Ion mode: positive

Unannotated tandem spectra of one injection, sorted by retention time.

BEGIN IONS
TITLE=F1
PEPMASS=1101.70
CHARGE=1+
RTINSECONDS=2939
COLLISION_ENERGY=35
339.29 65
391.21 57
485.31 140
486.16 90
504.35 46
579.30 28
607.38 92
632.34 29
637.29 34
647.38 303
665.28 999
745.36 34
778.42 26
891.38 69
892.45 52
970.59 61
988.64 39
1043.38 200
1073.51 39
1083.58 281
END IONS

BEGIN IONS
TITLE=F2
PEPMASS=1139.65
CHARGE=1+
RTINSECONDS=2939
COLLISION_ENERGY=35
1010.46 41
1053.71 20
1080.90 76
1081.63 999
1111.60 32
1121.02 21
1121.63 396
END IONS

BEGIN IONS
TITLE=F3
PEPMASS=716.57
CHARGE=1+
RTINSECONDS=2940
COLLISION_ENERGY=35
536.53 78
554.36 999
END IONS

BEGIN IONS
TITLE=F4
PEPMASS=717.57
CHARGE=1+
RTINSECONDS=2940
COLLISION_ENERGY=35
205.39 48
207.30 54
267.07 151
282.09 77
283.44 67
301.16 75
315.93 65
317.16 47
325.20 62
342.32 45
355.28 179
356.20 74
370.95 46
386.55 109
393.43 117
428.71 54
430.09 521
432.40 77
446.14 120
503.92 121
520.41 249
527.59 79
544.68 51
550.36 120
554.95 535
555.64 999
595.05 67
599.43 57
604.05 90
605.29 112
632.33 57
673.43 102
674.41 103
675.77 68
690.38 51
700.03 164
END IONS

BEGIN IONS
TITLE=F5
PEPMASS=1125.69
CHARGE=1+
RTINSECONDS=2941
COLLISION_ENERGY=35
995.69 65
996.64 27
1038.73 30
1066.66 999
1067.67 427
1096.66 37
1106.69 223
1107.71 113
END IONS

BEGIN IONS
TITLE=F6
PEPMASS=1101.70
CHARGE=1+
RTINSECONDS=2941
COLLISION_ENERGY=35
339.22 33
372.32 24
391.35 36
485.28 212
486.18 77
504.26 21
514.35 36
598.32 33
607.34 97
632.30 24
647.24 370
665.38 999
745.42 57
875.45 30
891.51 107
892.56 25
970.53 67
988.53 47
1043.40 212
1073.73 22
1083.49 355
END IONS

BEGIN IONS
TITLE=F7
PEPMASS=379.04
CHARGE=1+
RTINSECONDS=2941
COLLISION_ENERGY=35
309.98 319
310.97 999
END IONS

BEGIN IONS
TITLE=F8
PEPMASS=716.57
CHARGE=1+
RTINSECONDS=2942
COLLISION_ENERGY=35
437.32 25
536.50 185
554.46 999
580.22 53
599.54 24
698.76 21
699.54 64
END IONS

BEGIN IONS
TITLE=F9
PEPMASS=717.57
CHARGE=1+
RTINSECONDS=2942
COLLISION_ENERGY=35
223.06 57
268.09 44
282.58 46
297.24 44
297.84 69
324.86 95
326.07 48
341.33 118
355.91 48
371.13 98
372.02 74
381.49 144
414.95 42
427.05 55
430.28 58
445.03 65
446.14 112
463.07 106
473.31 132
492.53 168
503.33 94
504.60 40
505.47 126
521.36 107
537.83 155
555.01 999
555.65 705
619.82 138
629.61 48
643.14 50
674.89 82
683.70 102
694.45 44
699.43 76
700.29 100
701.08 159
END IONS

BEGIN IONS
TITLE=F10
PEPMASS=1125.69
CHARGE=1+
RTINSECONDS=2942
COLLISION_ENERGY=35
864.56 23
995.68 80
996.74 68
1038.85 34
1039.79 29
1066.06 125
1066.74 929
1067.64 999
1096.69 34
1097.78 35
1106.67 237
1107.70 275
END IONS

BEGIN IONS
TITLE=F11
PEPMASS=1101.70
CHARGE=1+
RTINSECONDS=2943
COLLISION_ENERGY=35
339.18 60
357.26 34
372.24 29
391.17 47
485.34 277
486.31 99
504.30 54
514.37 37
536.26 35
598.15 28
607.39 89
619.42 22
632.40 31
637.45 34
647.40 303
664.74 76
665.37 999
730.30 26
745.28 60
778.32 39
859.39 30
875.36 23
891.38 118
892.46 67
970.52 108
988.44 32
1043.46 196
1073.29 34
1073.90 25
1083.57 439
END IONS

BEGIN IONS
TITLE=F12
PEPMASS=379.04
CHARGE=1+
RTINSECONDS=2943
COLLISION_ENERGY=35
310.00 313
311.02 999
END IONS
